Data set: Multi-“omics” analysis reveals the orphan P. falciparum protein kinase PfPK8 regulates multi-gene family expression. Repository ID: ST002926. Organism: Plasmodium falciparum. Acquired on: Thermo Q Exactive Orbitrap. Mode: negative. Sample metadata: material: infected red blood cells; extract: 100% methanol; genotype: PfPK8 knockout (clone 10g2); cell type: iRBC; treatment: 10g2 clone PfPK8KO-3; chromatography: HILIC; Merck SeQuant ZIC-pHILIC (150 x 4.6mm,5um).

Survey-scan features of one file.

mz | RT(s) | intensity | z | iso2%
112.994 | 10 | 2.1e5 | - | -
112.977 | 13 | 2.1e5 | - | -
112.997 | 17 | 1.2e5 | - | -
85.029 | 17 | 5.4e4 | - | -
112.979 | 21 | 1.8e5 | - | -
112.994 | 28 | 2.0e5 | - | -
112.978 | 36 | 2.3e5 | - | -
112.992 | 39 | 1.7e5 | - | -
112.999 | 39 | 6.5e4 | - | -
112.972 | 53 | 6.6e4 | - | -
112.973 | 65 | 5.5e4 | - | -
112.977 | 73 | 2.4e5 | - | -
112.993 | 77 | 2.0e5 | - | -
112.974 | 77 | 1.7e5 | - | -
112.994 | 80 | 2.2e5 | - | -
96.970 | 84 | 1.3e5 | - | -
112.994 | 91 | 1.8e5 | - | -
112.979 | 91 | 1.4e5 | - | -
112.977 | 95 | 2.6e5 | - | -
111.020 | 99 | 2.5e5 | - | -
96.970 | 99 | 1.3e5 | - | -
112.979 | 100 | 1.7e5 | - | -
85.029 | 100 | 5.3e4 | - | -
112.999 | 103 | 7.8e4 | - | -
112.993 | 109 | 2.3e5 | - | -
85.029 | 119 | 5.5e4 | - | -
112.994 | 121 | 2.2e5 | - | -
85.029 | 122 | 5.9e4 | - | -
112.997 | 125 | 1.6e5 | - | -
112.994 | 128 | 2.6e5 | - | -
85.029 | 133 | 5.8e4 | - | -
112.994 | 136 | 2.1e5 | - | -
112.996 | 140 | 1.3e5 | - | -
185.105 | 141 | 5.1e4 | - | -
112.977 | 151 | 2.2e5 | - | -
94.980 | 157 | 1.4e5 | - | -
112.996 | 158 | 1.3e5 | - | -
112.999 | 160 | 6.7e4 | - | -
112.975 | 161 | 1.6e5 | - | -
112.994 | 176 | 2.1e5 | - | -
112.977 | 177 | 2.5e5 | - | -
94.980 | 185 | 1.2e5 | - | -
112.994 | 188 | 2.2e5 | - | -
135.945 | 189 | 1.8e5 | - | -
137.941 | 190 | 7.1e4 | - | -
112.977 | 195 | 2.5e5 | - | -
112.973 | 196 | 1.2e5 | - | -
112.996 | 203 | 1.2e5 | - | -
112.978 | 206 | 2.1e5 | - | -
87.045 | 209 | 9.2e4 | - | -
1036.766 | 210 | 6.2e4 | - | -
227.225 | 210 | 5.5e4 | - | -
957.715 | 210 | 5.3e4 | 1 | -
984.735 | 210 | 1.3e5 | - | -
1033.747 | 210 | 8.1e4 | 1 | -
1038.783 | 210 | 5.7e4 | - | -
986.750 | 212 | 1.1e5 | 1 | -
981.715 | 212 | 1.2e5 | 1 | -
1035.764 | 212 | 1.1e5 | - | -
85.726 | 214 | 5.1e5 | - | -
489.277 | 216 | 2.2e5 | - | -
85.500 | 216 | 1.4e5 | - | -
85.278 | 216 | 1.3e5 | - | -
778.561 | 216 | 1.3e5 | - | -
471.288 | 216 | 1.2e5 | - | -
88.617 | 216 | 1.1e5 | - | -
88.505 | 216 | 1.0e5 | - | -
85.838 | 217 | 3.0e5 | - | -
112.978 | 217 | 3.0e5 | - | -
85.614 | 217 | 1.9e5 | - | -
735.509 | 217 | 1.9e5 | - | -
766.475 | 217 | 1.3e5 | - | -
88.390 | 217 | 9.5e4 | - | -
112.998 | 217 | 9.4e4 | - | -
747.378 | 218 | 3.5e5 | - | -
791.485 | 218 | 3.3e5 | 1 | -
819.519 | 218 | 3.2e5 | - | -
461.300 | 218 | 1.8e5 | - | -
718.477 | 218 | 1.7e5 | - | -
458.281 | 218 | 1.6e5 | - | -
755.486 | 218 | 1.6e5 | - | -
473.250 | 218 | 1.5e5 | - | -
751.529 | 218 | 1.5e5 | - | -
473.283 | 218 | 1.4e5 | - | -
85.503 | 219 | 4.3e5 | - | -
85.947 | 219 | 2.8e5 | - | -
88.393 | 219 | 2.6e5 | - | -
86.059 | 219 | 1.3e5 | - | -
92.838 | 219 | 6.2e4 | - | -
86.062 | 220 | 4.9e5 | - | -
765.471 | 220 | 2.9e5 | - | -
781.502 | 220 | 2.9e5 | - | -
741.470 | 220 | 2.9e5 | - | -
737.494 | 220 | 1.9e5 | - | -
463.265 | 220 | 1.8e5 | - | -
729.472 | 220 | 1.6e5 | - | -
92.726 | 220 | 1.4e5 | - | -
85.278 | 220 | 1.4e5 | - | -
90.172 | 220 | 8.8e4 | - | -
471.791 | 220 | 7.5e4 | - | -
